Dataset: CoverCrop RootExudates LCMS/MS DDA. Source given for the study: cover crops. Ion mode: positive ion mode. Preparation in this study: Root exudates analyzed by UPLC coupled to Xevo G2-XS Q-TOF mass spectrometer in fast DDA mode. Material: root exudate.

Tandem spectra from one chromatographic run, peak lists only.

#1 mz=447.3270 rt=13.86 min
93.0668=5 97.0999=6 105.0680=5 111.9807=6 119.0824=5 135.1155=12 136.1256=6 147.0642=22 147.0853=7 149.0217=100 149.0341=27 150.0314=22 155.0522=16 173.0987=13 177.0845=7 205.1140=6 207.0323=10 219.1248=6 220.2144=5 223.0529=6 223.0634=5 247.0909=6 279.1019=9 281.0473=6 293.2910=5 325.9963=18 326.9896=5 341.0203=6 343.0211=5 407.3148=6 431.0863=6

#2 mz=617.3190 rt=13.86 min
91.0549=72 171.1349=100 179.1170=49 207.1585=62 215.1182=49 231.1548=49 283.1971=46 297.2002=46 299.2632=62 300.1469=49 327.2251=54 329.1371=62 351.1698=64 460.2954=46 476.2111=54 535.3514=46 536.2765=77 553.3703=51 600.5555=51

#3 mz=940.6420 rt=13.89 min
82.0673=2 145.0822=2 157.0824=3 273.1818=2 295.1685=4 315.1922=2 356.0850=3 425.2973=2 513.2806=2 784.6400=2 785.0314=2 832.9752=2 890.6959=3 932.6237=2 940.6445=100

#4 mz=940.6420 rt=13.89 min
214.1350=6 224.2009=7 247.1488=5 279.0827=5 280.1701=5 291.7112=5 292.2139=6 299.1976=6 312.7698=7 505.3187=5 554.4345=5 629.5292=5 662.9580=6 850.1068=7 858.9617=5 904.4969=5 940.6413=100

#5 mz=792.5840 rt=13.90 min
88.0799=5 89.0581=5 100.1149=5 101.1164=5 117.0844=5 175.1432=14 191.1331=6 207.1796=5 211.1139=8 281.1902=15 281.2020=13 282.1949=5 287.1196=6 295.1804=5 297.2382=6 301.1437=10 303.2005=5 312.0592=5 399.3212=12 467.8131=5 518.3561=11 554.3694=5 565.4056=5 571.3738=6 572.7131=10 597.3995=5 603.4827=8 609.3278=5 650.4358=5 651.3587=8 656.9897=5 729.5254=9 737.5111=5 792.5940=100

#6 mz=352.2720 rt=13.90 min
79.0569=36 121.0713=45 145.0999=43 194.0873=36 206.1384=32 217.1941=75 240.0799=48 255.1552=32 279.0925=100 281.1018=34 334.1696=62 334.3585=32

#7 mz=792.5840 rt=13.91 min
59.0449=7 117.0932=11 195.1347=11 211.1090=7 268.2150=9 280.1741=8 281.1853=7 284.1893=9 311.1624=8 327.1998=7 393.3481=8 394.3219=7 419.9276=7 435.2528=7 446.8062=25 503.3110=8 637.4482=8 642.5217=7 671.3809=7 687.4321=7 695.4473=7 747.5052=8 748.4543=13 776.6141=7 792.5908=100

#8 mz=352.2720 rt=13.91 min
175.1117=76 181.0857=53 192.1064=79 201.0424=56 232.9552=53 242.1194=56 243.1573=53 265.1389=71 268.7596=53 307.1192=68 334.2768=71 334.3436=100 337.2730=62 338.1965=65

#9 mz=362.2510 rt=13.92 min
90.0898=86 99.0407=100 127.0834=32 135.1145=32 151.0240=70 151.1380=36 155.0784=46 160.0179=36 189.1263=32 233.1400=54 259.2105=41 276.1723=46 278.1732=34 279.1516=36 293.1829=66 320.2269=50 323.1710=43

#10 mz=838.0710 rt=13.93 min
143.1122=14 186.1229=9 294.1600=8 298.2627=31 341.3507=7 458.4288=14 503.5987=7 551.3338=9 551.7567=8 554.4538=10 565.0619=8 638.5223=13 709.6464=9 713.4968=11 720.1208=16 808.5228=7 820.6696=8 821.5897=9 830.9554=13 838.0819=100

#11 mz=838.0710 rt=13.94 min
101.0641=8 175.1347=9 263.2328=8 279.1715=5 328.7438=7 385.1814=7 488.2625=5 493.2879=7 516.8804=7 538.4231=7 629.4726=9 703.7101=7 731.5592=8 740.6646=8 752.4505=12 756.9565=6 776.0173=10 786.3639=5 838.0714=100

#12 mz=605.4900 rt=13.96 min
121.1049=100 135.1168=46 152.1092=44 209.1219=32 210.1488=42 211.1181=95 263.1468=44 271.9601=35 281.1905=39 293.2093=32 309.3211=81 322.2907=33 323.2538=47 323.2703=35 343.2985=35 371.4190=35 393.1404=37 430.2821=32 447.2497=33 493.0265=49 493.1783=91 507.2416=53 521.9485=35 546.4765=32 565.3690=42

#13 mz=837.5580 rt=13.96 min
173.1157=4 223.0629=5 274.2152=6 279.1808=13 358.0710=9 359.0550=5 385.9943=5 415.2702=9 429.2743=7 437.1405=10 465.3427=5 550.8857=4 557.1977=6 577.3918=5 584.2386=4 587.3445=11 680.4615=5 781.1779=8 792.6899=6 793.5369=4 820.5699=10 837.5532=100

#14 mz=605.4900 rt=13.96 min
123.1166=13 159.1173=6 211.1129=8 227.1218=6 251.0615=6 295.0748=6 308.2603=7 311.1516=5 323.2549=37 324.2662=10 328.2215=5 406.2003=5 522.9112=5 541.2773=6 545.3912=11 552.3240=5 563.2299=6 587.4363=7 605.4890=100

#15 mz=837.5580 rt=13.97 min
259.2091=8 266.1823=27 278.2363=17 281.1998=10 291.2218=9 326.9607=8 385.8064=8 503.3341=8 556.2720=10 557.3264=14 582.9686=9 592.5850=9 603.3091=8 607.3829=8 621.4213=8 648.3631=8 674.1127=8 716.2527=11 775.6608=8 792.6829=9 793.1652=13 794.5114=8 809.4855=26 837.5612=100

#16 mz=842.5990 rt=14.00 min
99.0818=45 127.0662=76 144.1081=43 157.0996=57 175.1344=62 195.1452=55 217.1960=55 273.1850=100 285.1250=48 289.2001=45 349.2248=57 360.1202=57 360.2162=98 387.8308=52 409.2616=48 469.2918=48 472.1225=57 494.3490=43 502.3890=50 515.3537=55 525.3301=50 541.3601=50 546.3879=62 578.4134=62 580.4073=45 667.9637=43 683.6279=60 699.7581=74 751.4905=43 753.5048=45 754.1509=45 783.6857=48 801.9246=45 804.6243=48 819.8736=48

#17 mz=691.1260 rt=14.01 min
115.0815=40 118.0947=30 143.1102=35 177.1130=35 205.9973=37 211.1175=33 224.1277=33 279.1741=37 282.1683=40 283.2113=38 298.2855=33 317.2130=33 355.0694=32 358.0558=32 359.0836=58 373.0962=33 375.0948=32 433.3139=35 508.2050=100 541.8533=50 577.3686=30 608.9748=33 638.1750=35 649.4618=42 650.3870=100 651.0419=30 662.4163=30

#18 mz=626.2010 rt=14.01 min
73.0488=6 74.0960=6 106.0718=13 131.0697=7 171.1262=8 207.0406=11 207.0605=7 221.0859=6 223.0670=27 237.1408=14 238.7818=8 240.1874=6 242.1313=6 266.9915=15 268.0036=6 280.1755=6 281.0520=41 281.1951=7 297.0864=14 313.2382=9 339.0526=7 341.0199=33 341.0374=9 341.3382=9 355.0729=100 356.0555=8 356.0692=16 369.1304=7 371.1015=30 371.1166=24 372.1034=11 398.2421=6 429.0814=10 445.1201=24 495.3118=6 611.2453=10

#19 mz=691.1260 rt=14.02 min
85.1042=47 100.1185=52 233.8102=70 279.1820=63 282.1710=45 283.2758=63 320.2994=38 329.3107=37 341.0035=75 344.0533=48 357.0461=33 358.0661=38 358.0843=68 374.1076=38 389.7368=67 390.2982=35 407.2212=38 417.1235=48 475.7726=38 477.8121=40 510.3350=37 534.4614=33 535.3241=33 628.4403=35 631.4907=38 650.3243=33 650.3774=100 650.3995=52 683.2235=33

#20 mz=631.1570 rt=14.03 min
157.1013=26 160.1480=30 173.0967=35 195.1103=29 223.1407=68 234.1697=28 265.1590=43 278.1734=30 281.1901=26 281.2117=30 283.1820=100 293.1907=33 329.1981=43 334.2909=29 341.3523=28 409.7720=87 417.2593=52 429.2717=38 437.2876=58 505.3374=30 508.9400=67 525.3566=48 535.4048=68 535.4741=29 546.3688=55 579.3548=30 590.3724=30 591.3644=35 591.3947=48 597.9102=29 612.9142=30

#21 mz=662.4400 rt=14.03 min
80.0589=4 131.0706=5 169.0518=7 173.1198=6 237.1305=100 255.1497=5 280.0397=4 301.3626=6 313.1859=13 313.7050=4 313.7501=8 324.2042=7 329.0896=4 351.7278=4 403.4003=4 488.3451=5 495.2675=4 496.4552=4 515.2561=5 517.4246=17 551.3106=4 551.3359=5 563.3859=4 578.4337=16 593.7352=4 601.3901=4 607.3795=18 607.4098=18 608.3864=6 616.4330=4 662.4419=11

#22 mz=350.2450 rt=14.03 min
123.0429=70 127.0351=51 166.1022=100 171.1153=49 179.0679=62 191.1803=49 209.1172=51 233.1298=54 247.1276=54 263.1301=92 277.1370=51 280.2092=65 309.1111=78 321.2461=49 336.2394=49

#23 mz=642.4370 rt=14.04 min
113.0616=4 159.0856=5 175.1245=5 175.1427=5 187.1176=4 223.1471=4 227.1418=7 229.1447=3 254.2052=4 257.1497=4 269.0385=4 283.1697=3 283.2075=22 284.1727=6 297.1715=5 297.1850=13 310.2382=3 311.2913=3 315.1949=100 316.1962=21 328.2810=3 366.2880=5 371.1262=4 407.3065=3 459.2909=4 460.2476=4 464.4241=4 483.4585=3 561.4561=3 583.3754=3 601.3925=5 625.5507=4

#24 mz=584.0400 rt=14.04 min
89.0556=47 95.0830=24 131.0968=26 133.0818=24 133.0911=100 134.0908=24 145.1001=29 197.1337=30 221.1406=26 233.1720=25 329.1762=24 339.1143=25 361.1517=36 371.2207=58 371.2369=51 371.2516=37 400.3854=24 444.2892=47 538.3005=24 548.3829=26 551.3959=26 552.0891=28

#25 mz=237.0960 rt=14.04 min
67.0298=6 91.0528=6 93.0682=7 106.0747=9 151.0622=6 165.0745=10 179.0843=7 183.1213=6 191.0052=14 193.0848=8 194.0724=17 194.1015=6 195.0890=6 195.1088=15 196.1229=6 203.0875=10 206.1003=8 207.0810=100 208.0731=7 209.0989=27 210.1223=7 211.1161=6 219.0745=6 220.1255=6 221.0936=35 221.1043=52 222.1031=87 222.1175=28

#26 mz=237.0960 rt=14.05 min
81.0732=5 95.0604=5 111.0681=6 126.1335=5 134.0939=5 153.0655=5 165.0798=10 166.0556=5 166.0837=6 168.0902=5 178.0763=7 178.9673=6 179.0834=5 181.0556=5 182.1027=5 192.0885=7 193.1145=27 194.0726=40 194.1005=6 195.1172=14 197.0907=5 204.0933=5 204.1030=13 207.0741=30 207.0838=95 207.1231=19 208.0858=11 209.1015=25 219.1192=10 221.0984=87 221.1105=15 222.0101=7 222.1063=100 222.1295=5 223.1062=8 223.1194=7

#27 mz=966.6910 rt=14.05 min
157.1073=18 174.1177=19 175.1280=41 176.1364=25 185.1084=18 214.1460=31 215.1456=38 273.1520=18 281.1920=83 289.1953=18 293.1627=18 301.7123=24 331.7395=53 339.2158=23 342.2917=16 397.7668=16 484.3284=22 513.3520=16 523.3893=19 621.4382=21 636.4777=17 654.4390=19 668.6589=18 679.4689=23 681.4875=20 724.5671=18 763.9800=18 795.5442=25 833.6035=16 844.2143=56 881.5020=22 883.4755=33 930.7198=21 944.9512=16 966.7036=100

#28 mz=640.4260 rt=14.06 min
175.1326=40 228.2278=40 251.0931=100 257.1890=36 275.1222=47 281.1688=83 283.2064=34 283.8036=34 297.1875=36 298.1967=57 313.1894=60 315.1562=40 315.1997=34 327.2564=49 359.1341=34 365.2147=77 455.4370=45 583.3971=62 599.3564=47 599.4194=43 612.4095=34 622.4112=34 623.4513=40 634.0920=89

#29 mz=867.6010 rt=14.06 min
101.0604=6 175.1384=6 430.1725=5 478.3876=4 492.3144=4 503.7934=4 541.2285=3 617.3713=3 621.4340=4 648.7835=13 744.2975=6 799.5505=4 814.5446=4 826.9555=4 847.5315=4 867.6075=100

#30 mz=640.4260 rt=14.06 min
113.0580=55 177.0373=61 227.1103=82 267.2081=55 283.1674=64 296.1631=67 311.1701=100 315.1829=79 337.1393=58 375.3392=55 417.2590=61 442.3770=55 496.3282=55 504.6894=58 523.4420=88 533.4221=55 547.3437=76 565.3582=61 590.3590=64 601.2913=55 601.3711=79 629.8311=58

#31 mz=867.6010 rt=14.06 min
99.0851=8 147.1252=9 325.2530=5 467.3371=4 522.3464=5 579.2155=4 607.5894=9 659.9860=7 703.8596=4 779.5251=4 783.5215=4 823.5363=4 867.5949=100

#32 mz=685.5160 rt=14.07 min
189.0711=43 196.1315=100 222.0818=43 222.0947=70 223.0626=48 224.0773=43 337.1356=45 355.0794=100 371.0953=82 384.2935=45 402.2789=41 403.1890=43 407.3313=41 430.0802=43 458.2764=100 500.2733=50 561.3557=57 582.8590=68 603.9947=45 604.8837=48 606.3902=75 612.4095=41 613.4208=43 621.4238=50 644.9605=43 645.4072=48 645.5181=48 667.5486=45 681.1920=41

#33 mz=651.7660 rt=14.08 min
133.0873=49 173.1135=37 173.1326=57 195.1137=34 199.1715=32 213.1221=49 223.2444=40 227.2013=35 255.2353=41 265.2771=56 283.2730=44 298.1848=35 299.2534=34 323.2473=49 367.1860=35 378.3064=35 380.2527=46 390.2484=57 390.2805=53 394.3607=54 409.2737=82 447.2791=35 467.8034=62 525.3531=100 552.3537=51 554.3684=43 559.3571=34 563.3859=49 564.9560=49 565.3470=47 583.1466=40 618.4227=60

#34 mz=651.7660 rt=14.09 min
57.0366=37 117.0860=30 131.0714=23 161.1351=41 199.1665=22 227.2059=22 283.2603=30 297.1845=34 337.1429=24 342.2134=23 370.3508=29 396.1837=23 401.3460=33 409.2578=44 415.2621=26 438.8151=29 464.9348=27 466.2983=29 496.8432=100 505.3181=44 529.6289=27 580.3793=24 582.3936=28 620.4183=26 634.5932=32

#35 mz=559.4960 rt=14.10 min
115.0844=46 225.1228=54 361.7964=46 363.2586=54 379.7353=62 388.2306=51 461.4071=85 491.2525=82 518.3777=100

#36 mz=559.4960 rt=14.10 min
99.0868=97 129.0547=47 150.1048=50 151.0907=47 159.1389=63 184.1069=68 245.1230=100 280.1743=55 294.1983=63 309.1992=53 327.1983=61 331.3430=58 361.3268=63 434.8869=47 489.2292=58 493.2231=55 501.3668=50 546.2557=53

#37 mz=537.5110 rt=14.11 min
156.1719=48 156.1812=100 157.1768=8 157.1881=10 184.2035=6 195.1202=8 208.1311=5 237.1178=6 243.0225=6 281.1950=9 282.2834=5 336.3270=5 354.1626=5 371.2610=5 461.2943=5 481.3061=6 519.3724=10 520.3664=5 521.3718=10

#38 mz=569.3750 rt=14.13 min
89.0638=28 117.0904=26 126.9721=24 133.0875=37 133.0950=61 145.1085=100 159.0383=29 187.1521=23 216.1182=55 227.1151=45 313.2046=23 319.7236=30 351.2162=27 351.7290=26 373.8826=23 439.5215=33 450.2226=29 496.3265=24 505.3215=26 525.3402=27 553.2964=23 553.3618=28 569.3768=27

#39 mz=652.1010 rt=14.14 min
88.9964=20 97.0996=17 121.1041=18 279.0887=18 279.1877=17 292.1732=22 310.2300=100 311.1898=17 408.2665=33 409.2605=23 410.2586=18 417.2564=29 429.2808=17 447.3183=25 465.3528=29 486.4239=17 495.8128=20 496.8135=21 505.3479=19 522.1655=21 547.7684=17 561.4861=17 569.9559=19 590.3553=17 595.0854=17 611.3334=24 612.4078=19 640.8077=27 641.4255=19 641.9501=18

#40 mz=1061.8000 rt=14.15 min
223.1360=6 311.1830=5 313.1822=7 335.2365=7 484.7927=17 648.7503=7 653.4264=7 672.4486=6 703.5074=5 775.4895=11 791.9637=7 795.5609=7 844.5948=6 977.8835=7 1061.7894=100
